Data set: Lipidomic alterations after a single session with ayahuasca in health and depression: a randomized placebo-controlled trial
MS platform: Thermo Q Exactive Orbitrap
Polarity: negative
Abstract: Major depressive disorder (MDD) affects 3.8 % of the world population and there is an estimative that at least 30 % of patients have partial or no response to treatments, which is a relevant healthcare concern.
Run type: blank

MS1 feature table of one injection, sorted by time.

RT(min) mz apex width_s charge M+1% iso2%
0.12 348.9024 1.2e6 7 - - -
0.12 252.9147 8.6e5 5 - - -
0.12 426.8795 5.8e5 7 1 28 24
0.12 340.9304 4.7e5 5 - - -
0.13 133.0142 9.2e5 9 - - -
0.17 141.0168 2.0e6 4 - - -
0.17 123.9020 6.9e5 36 - - -
0.25 520.8436 5.1e5 20 1 38 54
0.26 443.8659 5.6e5 19 - - -
0.27 444.8632 1.0e6 18 1 31 19
0.28 194.9057 2.2e6 14 - - -
0.28 116.9285 6.4e5 14 - - -
0.28 134.8946 5.2e5 10 - - -
0.28 414.8707 5.1e5 19 1 20 -
0.30 346.8785 2.1e6 22 - - -
0.31 272.8833 7.6e5 15 - - -
0.33 348.8753 9.6e5 23 - - -
0.33 347.8781 5.4e5 18 - - -
0.35 424.8561 6.4e5 19 - - -
0.40 235.9534 3.3e6 23 - - -
0.40 412.8738 9.4e5 18 - - -
0.40 434.8611 5.1e5 36 - - -
0.42 313.9308 8.2e6 19 - - -
0.42 391.9081 3.1e6 17 - - -
0.42 315.9272 9.2e5 19 - - -
0.42 295.9202 5.6e5 17 - - -
0.48 469.8852 8.3e5 15 - - -
0.48 392.9070 7.1e5 20 - - -
0.50 373.8974 6.2e5 17 - - -
0.56 380.0325 6.1e5 21 - - -
0.59 355.9777 7.8e5 27 - - -
0.74 582.8246 3.0e6 4 1 7 17
0.75 279.9177 1.7e8 4 1 2 8
0.75 139.0070 4.7e6 4 1 3 9
0.75 223.9845 2.8e6 4 - - -
0.75 146.9597 1.2e6 4 - - -
0.75 280.9163 1.2e6 4 - - -
0.75 282.9480 6.0e5 6 - - -
0.76 200.9450 1.5e6 6 - - -
0.76 178.9631 6.9e5 6 - - -
0.76 141.0531 5.6e5 44 - - -
0.81 127.0012 2.2e6 11 - - -
0.82 141.0169 7.2e7 160 1 4 1
0.82 245.1392 7.0e5 4 1 11 -
0.83 305.0231 1.9e6 34 - - -
0.83 531.3286 6.0e5 4 1 28 -
0.87 293.1758 2.4e6 5 1 21 -
0.88 143.1076 1.4e6 4 - - -
0.90 396.9304 5.9e5 37 - - -
0.91 254.9610 2.0e6 138 - - -
0.91 314.9282 1.4e6 184 - - -
0.91 374.8944 8.1e5 181 1 28 17
0.92 336.9639 4.7e5 36 - - -
0.93 414.8868 4.8e5 40 - - -
0.97 223.0199 3.1e6 51 - - -
0.97 142.0201 3.0e6 8 - - -
0.97 387.0260 6.4e5 27 - - -
0.97 141.0113 4.8e5 16 - - -
0.98 127.0014 1.8e6 4 1 5 -
1.00 142.0201 3.0e6 7 - - -
1.00 127.0012 2.0e6 19 1 4 -
1.03 435.2022 1.3e7 5 1 25 4
1.03 411.1577 3.0e6 5 1 25 29
1.03 438.1767 2.2e6 4 1 20 6
1.03 421.1866 5.3e5 5 1 20 -
1.03 141.0116 4.8e5 20 - - -
1.07 477.2128 5.4e6 5 1 26 6
1.07 453.1685 8.0e5 5 1 30 29
1.10 793.3807 4.9e5 7 1 57 14
1.13 142.0201 2.5e6 15 - - -
1.15 519.2231 5.9e5 5 1 35 -
1.19 127.0012 1.7e6 5 - - -
1.24 143.1076 1.4e6 6 - - -
1.26 719.3436 6.4e5 5 1 44 12
1.36 156.9907 4.7e6 22 1 5 7
1.36 142.0201 2.4e6 19 - - -
1.36 339.1997 6.2e5 10 1 25 11
1.39 473.2177 6.2e5 5 1 30 -
1.41 127.0013 1.6e6 27 - - -
1.50 573.3392 1.1e6 5 1 29 -
1.55 448.1741 2.9e6 5 1 22 4
1.55 445.1995 1.8e6 5 1 22 -
1.55 421.1551 1.5e6 5 1 23 30
1.87 142.0201 2.6e6 3 - - -
1.88 119.9470 1.3e6 291 - - -
1.89 127.0013 1.8e6 4 - - -
1.89 121.9440 4.8e5 172 - - -
1.89 141.0111 4.7e5 14 - - -
1.91 146.9659 2.4e7 288 1 0 -
1.91 142.0201 2.7e6 87 - - -
1.94 127.0013 1.7e6 34 - - -
2.04 143.1076 1.6e6 41 - - -
2.44 143.1076 1.7e6 10 - - -
2.76 143.1076 1.6e6 16 - - -
2.78 370.8685 8.5e5 144 - - -
3.13 209.9689 5.8e5 292 - - -
3.15 361.1871 4.2e6 6 1 19 5
3.15 301.1659 4.0e6 6 1 13 6
3.29 456.9952 7.9e5 32 1 15 -
3.31 270.9260 6.4e5 63 - - -
3.37 219.0068 8.8e5 63 - - -
3.40 283.0285 2.1e6 28 1 18 3
3.40 394.9811 4.5e5 17 1 26 33
3.41 236.9921 4.2e6 28 - - -
3.41 359.0145 1.9e6 19 1 22 -
3.41 220.9958 1.5e6 88 - - -
3.41 238.9894 7.2e5 25 - - -
3.41 218.9991 4.8e5 49 - - -
3.42 201.0254 2.5e7 29 1 10 14
3.42 374.9919 2.7e6 38 - - -
3.42 187.0097 9.9e5 27 1 13 17
3.44 254.9485 2.1e6 30 - - -
3.46 313.9308 3.0e6 206 - - -
3.46 237.9923 5.9e5 21 - - -
3.47 286.9119 2.5e6 209 - - -
3.47 391.9080 1.1e6 173 - - -
3.47 364.8889 7.4e5 172 - - -
3.47 217.0138 4.7e5 91 - - -
3.51 288.9089 1.0e6 209 - - -
3.59 235.9534 1.3e6 209 - - -
3.59 346.8784 5.2e5 149 - - -
3.81 361.2595 1.2e6 6 1 20 -
4.55 169.9287 1.3e6 290 - - -
4.80 167.9316 4.0e6 290 - - -
4.91 127.0012 1.3e6 57 - - -
5.22 389.2907 4.0e6 6 1 22 3
5.37 143.1076 1.9e6 219 - - -
5.43 519.2787 8.8e5 7 - - -
5.43 540.3210 5.9e5 7 1 46 -
5.44 365.2462 1.4e7 5 1 21 30
5.44 441.2628 8.9e6 7 1 27 38
5.44 353.0136 8.4e5 6 1 27 41
5.44 380.0324 5.5e5 7 - - -
5.46 389.2908 1.4e8 6 1 23 3
5.46 375.2751 3.0e6 6 1 19 -
5.46 124.9913 1.6e6 10 - - -
5.47 112.9856 1.3e6 144 - - -
5.72 127.0012 1.2e6 110 - - -
5.85 391.9080 5.7e5 117 - - -
6.62 355.9776 4.5e5 119 1 20 -
7.11 417.3220 2.5e6 8 1 27 4
7.17 167.9316 4.2e6 117 - - -
7.29 146.9659 2.3e7 160 - - -
7.29 169.9287 1.5e6 118 - - -
7.29 209.9689 5.9e5 116 - - -
7.36 143.1076 1.8e6 56 - - -
7.47 441.2627 1.2e7 8 1 27 37
7.47 519.2786 1.2e6 8 1 34 -
7.47 618.2983 6.4e5 7 - - -
7.47 353.0135 5.8e5 8 1 16 40
7.49 417.3220 8.9e7 7 1 26 4
7.49 393.2777 1.0e7 7 1 23 31
7.49 403.3063 2.2e6 8 1 24 5
7.51 380.0324 5.2e5 10 1 21 -
7.52 112.9856 1.3e6 31 - - -
7.55 119.9469 1.3e6 64 - - -
7.97 546.2587 3.0e6 58 1 32 -
8.02 844.6075 1.2e6 57 - - -
8.13 491.2434 1.0e6 60 - - -
8.15 686.5684 5.6e5 49 - - -
8.16 845.6110 7.0e5 39 - - -
8.20 521.2368 7.5e5 47 - - -
8.23 519.2397 1.7e6 79 - - -
8.23 761.5809 6.8e5 34 1 44 -
8.27 465.4301 4.8e5 35 - - -
8.29 279.2328 6.8e5 47 - - -
8.31 468.2815 5.4e7 81 1 28 6
8.31 489.2472 2.7e6 62 - - -
8.31 437.2764 6.8e5 44 - - -
8.31 465.0408 4.8e5 11 - - -
8.35 490.2506 7.5e5 54 - - -
8.35 520.2409 6.2e5 82 - - -
8.45 443.2470 4.1e6 7 1 33 12
8.46 479.2242 8.8e5 7 1 44 48
8.46 503.2133 6.5e5 7 - - -
8.46 506.2429 6.5e5 6 - - -
8.47 465.2629 5.9e5 10 1 37 -
8.50 459.3279 6.3e5 27 - - -
8.52 337.2358 4.9e5 56 - - -
8.53 519.2787 5.2e6 64 1 31 -
8.53 661.5254 1.4e6 37 - - -
8.53 465.3350 1.2e6 54 1 38 -
8.53 496.3125 1.0e6 115 1 33 -
8.53 465.5749 5.7e5 6 - - -
8.58 389.3092 1.2e7 58 1 27 -
8.58 471.2816 7.1e5 64 - - -
8.58 445.2566 6.9e5 10 - - -
8.59 281.2485 7.4e5 59 - - -
8.66 445.3532 2.6e6 5 1 25 -
8.66 683.5939 1.4e6 48 1 46 -
8.68 480.3248 4.8e5 25 - - -
8.69 509.3537 4.9e5 19 - - -
8.71 375.2934 6.6e5 35 - - -
8.74 396.3477 6.3e5 6 - - -
8.75 531.2847 4.9e5 71 - - -
8.75 417.3406 4.5e5 49 - - -
8.78 483.2633 1.1e6 63 - - -
8.78 469.3111 6.8e5 52 - - -
8.78 465.0468 4.5e5 13 - - -
8.78 325.3111 4.5e5 47 - - -
8.80 494.3413 2.1e6 86 - - -
8.80 453.2884 1.6e6 66 - - -
8.80 465.0408 6.5e5 9 1 40 -
8.87 465.2797 1.5e6 60 1 38 -
8.88 454.2914 4.9e5 32 - - -
8.89 563.2747 4.7e5 12 - - -
8.99 465.3072 3.6e8 66 1 34 7
8.99 441.2629 3.7e7 71 1 25 35
8.99 451.2919 2.1e7 72 1 28 -
8.99 405.2859 9.5e6 64 1 24 6
8.99 591.2795 7.2e6 50 1 43 46
8.99 493.3383 6.5e6 84 - - -
8.99 616.3257 6.2e6 86 1 41 14
8.99 543.2845 3.4e6 63 1 41 -
8.99 689.5576 2.5e6 23 1 52 17
8.99 853.5891 2.3e6 3 1 52 29
8.99 669.2955 1.7e6 40 - - -
8.99 620.2974 1.3e6 50 1 26 -
8.99 603.2508 1.0e6 19 1 47 -
8.99 365.2661 9.1e5 40 - - -
8.99 683.5937 8.0e5 3 - - -
8.99 543.2292 7.9e5 37 - - -
8.99 615.2715 7.3e5 11 1 46 -
8.99 585.3310 7.3e5 42 1 47 -
8.99 539.3248 7.1e5 66 - - -
8.99 675.2909 6.8e5 29 - - -
8.99 465.5741 6.7e5 22 1 35 -
8.99 507.4776 6.7e5 21 1 44 -
8.99 775.6133 6.6e5 3 - - -
8.99 662.5284 6.5e5 4 - - -
8.99 697.3267 5.9e5 27 1 44 -
8.99 693.2470 5.8e5 11 - - -
8.99 466.3371 5.8e5 11 - - -
8.99 544.2311 4.8e5 7 - - -
8.99 595.2745 4.7e5 3 - - -
9.00 547.3127 8.4e5 61 - - -
9.00 602.3098 5.7e5 43 - - -
9.00 465.0332 4.8e5 17 - - -
9.10 547.2957 4.6e5 11 - - -
9.17 465.0395 5.2e5 6 - - -
9.24 594.2785 1.3e6 58 - - -
9.24 556.3041 1.2e6 86 - - -
9.24 853.5897 1.1e6 3 - - -
9.24 670.2971 7.8e5 12 - - -
9.24 495.3372 5.0e5 57 - - -
9.24 641.2617 4.6e5 4 - - -
9.24 865.5790 4.5e5 19 - - -
9.34 557.3000 5.8e5 32 1 35 -
9.35 615.3238 1.3e7 86 - - -
9.35 618.2986 5.3e6 94 1 46 -
9.35 555.3027 3.2e6 86 - - -
9.35 601.3084 1.2e6 87 - - -
9.35 853.5903 9.5e5 3 1 72 -
9.35 864.5758 9.1e5 17 - - -
9.35 870.6232 8.0e5 48 1 59 19
9.35 775.6127 7.4e5 4 1 58 -
9.35 639.2642 7.3e5 17 - - -
9.35 228.0401 7.2e5 17 - - -
9.35 639.5682 4.8e5 9 1 44 -
9.99 667.5996 4.0e6 9 1 46 11
9.99 670.5742 1.7e6 8 1 44 -
9.99 643.5548 9.8e5 9 1 43 41
10.11 585.3296 7.1e5 8 1 43 -
10.12 549.5252 5.7e5 33 1 36 -
10.17 507.3541 1.9e7 24 1 35 8
10.17 840.5761 2.7e6 19 1 46 -
10.17 669.2957 2.4e6 3 1 45 18
10.17 483.3097 1.7e6 27 1 31 49
10.17 802.2648 6.1e5 5 - - -
10.17 819.3118 5.5e5 4 - - -
10.17 689.5571 5.2e5 3 - - -
10.17 661.5262 4.8e5 3 - - -
10.18 510.3287 1.9e6 34 1 30 10
10.19 447.3333 5.2e5 10 1 29 -
10.21 137.0274 5.1e5 27 - - -
10.24 643.3553 4.8e5 32 - - -
10.25 367.3580 7.7e5 14 - - -
10.27 377.0580 7.8e5 47 1 24 -
10.35 317.0368 1.6e6 154 - - -
10.35 311.9016 4.7e5 41 - - -
10.38 509.3587 5.4e5 4 - - -
10.39 292.8915 2.4e6 35 - - -
10.39 997.8286 9.0e5 6 1 84 -
10.39 465.2798 5.5e5 22 - - -
10.40 591.5723 1.1e6 15 1 58 -
10.40 141.0109 5.1e5 8 - - -
10.42 202.9874 4.8e6 61 - - -
10.42 374.8944 1.7e6 41 - - -
10.42 233.9241 1.0e6 42 - - -
10.43 154.9473 4.7e6 48 - - -
10.43 127.0012 3.1e6 47 - - -
10.43 941.8054 9.3e5 5 1 58 39
10.43 173.9574 8.8e5 34 - - -
10.43 392.9052 4.8e5 28 - - -
10.44 232.9246 6.5e6 43 - - -
10.44 389.3093 5.9e6 128 - - -
10.44 965.8505 2.3e6 6 1 54 30
10.44 468.3086 1.8e6 52 - - -
10.44 254.9486 1.8e6 46 - - -
10.44 741.2967 1.3e6 8 1 61 62
10.44 801.2639 1.1e6 8 1 64 52
10.44 615.2703 1.1e6 10 1 44 -
10.44 406.2888 9.1e5 38 - - -
10.44 768.3158 8.4e5 11 1 65 -
10.44 968.8237 8.3e5 6 1 50 -
10.44 174.9546 8.0e5 32 - - -
10.44 465.2730 7.7e5 49 - - -
10.44 765.2867 7.0e5 32 1 68 48
10.44 229.0380 5.8e5 93 - - -
10.44 535.3858 5.3e5 26 1 48 -
10.44 288.9090 5.3e5 33 - - -
10.44 819.3125 5.1e5 9 - - -
10.44 639.2643 4.8e5 6 - - -
10.45 172.9578 7.9e6 51 - - -
10.45 314.9278 2.1e6 47 - - -
10.45 358.9458 6.1e5 43 - - -
10.45 520.2420 5.8e5 27 - - -
10.45 765.3409 4.5e5 19 1 67 -
10.46 293.8911 6.0e5 27 - - -
10.48 541.3477 7.7e5 15 - - -
10.48 390.9139 5.4e5 35 - - -
10.48 217.0128 5.2e5 35 - - -
10.49 452.2949 2.8e6 36 - - -
10.49 254.9610 1.6e6 49 - - -
10.51 657.3711 2.2e6 16 1 66 22
10.51 660.3460 1.1e6 11 1 50 25
10.51 633.3268 1.1e6 11 1 59 61
10.51 521.2367 6.5e5 25 - - -
10.51 547.3122 6.4e5 35 - - -
10.51 284.0302 4.6e5 14 - - -
10.52 537.3468 1.4e8 23 1 41 13
10.52 540.3213 2.1e7 18 1 34 10
10.52 441.2630 1.9e7 44 1 27 34
10.52 513.3022 1.4e7 17 1 33 39
10.52 523.3310 1.1e7 27 1 37 11
10.52 451.2918 9.7e6 37 - - -
10.52 477.3254 4.3e6 23 1 33 31
10.52 591.3181 3.4e6 16 1 39 13
10.52 519.2790 3.3e6 40 1 33 -
10.52 352.9290 2.4e6 50 1 14 -
10.52 664.3211 1.9e6 23 - - -
10.52 597.3495 1.1e6 15 - - -
10.52 669.2955 1.1e6 17 - - -
10.52 414.8867 9.9e5 40 1 30 -
10.52 381.3738 8.3e5 13 1 34 -
10.52 418.9131 7.5e5 42 - - -
10.52 675.2911 7.0e5 27 - - -
10.52 292.9459 6.9e5 35 - - -
10.52 234.9214 6.8e5 35 - - -
10.52 465.3419 6.6e5 23 - - -
10.52 601.3082 6.5e5 21 - - -
10.52 561.2872 6.5e5 18 - - -
10.52 543.2298 6.3e5 23 1 48 -
10.52 868.6074 5.3e5 38 - - -
10.52 620.2978 5.3e5 25 - - -
10.52 711.3429 5.2e5 6 - - -
10.52 483.2633 5.1e5 34 - - -
10.52 663.6299 5.0e5 8 - - -
10.52 568.3530 4.9e5 28 - - -
10.52 733.5653 4.7e5 9 - - -
10.53 310.9021 2.1e6 35 - - -
10.53 390.3124 1.6e6 65 - - -
10.53 284.9905 1.3e6 40 - - -
10.53 453.2888 6.9e5 39 - - -
10.53 216.9919 6.1e5 170 - - -
10.53 155.9469 4.9e5 35 - - -
10.53 412.9503 4.8e5 27 - - -
10.55 208.9346 1.9e6 46 - - -
10.55 286.9120 1.3e6 51 - - -
10.55 519.2402 1.2e6 39 - - -
10.55 434.8612 8.4e5 29 - - -
10.55 490.8733 5.0e5 43 - - -
10.55 396.9827 4.8e5 48 - - -
10.55 291.0076 4.8e5 40 - - -
10.56 142.0202 2.9e6 127 - - -
10.56 217.0391 1.0e6 68 - - -
10.56 517.2996 6.2e5 18 - - -
10.56 328.9591 4.8e5 23 - - -
10.56 445.2576 4.7e5 34 - - -
10.57 400.9985 8.1e5 51 - - -
10.57 544.2865 5.9e5 33 - - -
10.57 218.9991 5.9e5 71 - - -
10.57 474.8536 5.3e5 38 - - -
10.57 408.8698 5.1e5 23 - - -
10.59 629.3402 9.7e5 33 1 41 -
10.59 232.9789 7.5e5 48 - - -
10.59 330.8926 6.3e5 42 - - -
10.61 270.9261 9.9e5 43 - - -
10.61 366.9934 8.7e5 40 - - -
10.61 210.9316 8.5e5 43 - - -
10.61 375.9956 6.1e5 52 - - -
10.61 485.3070 5.5e5 13 - - -
10.61 494.8991 4.9e5 22 - - -
10.62 236.9922 3.0e6 55 1 16 -
10.62 412.8954 8.3e5 44 - - -
10.62 187.0098 5.9e5 110 - - -
10.62 725.2846 4.7e5 21 - - -
10.62 545.4576 4.6e5 5 - - -
10.63 565.3780 2.7e6 30 1 41 14
10.64 223.0200 3.6e6 98 - - -
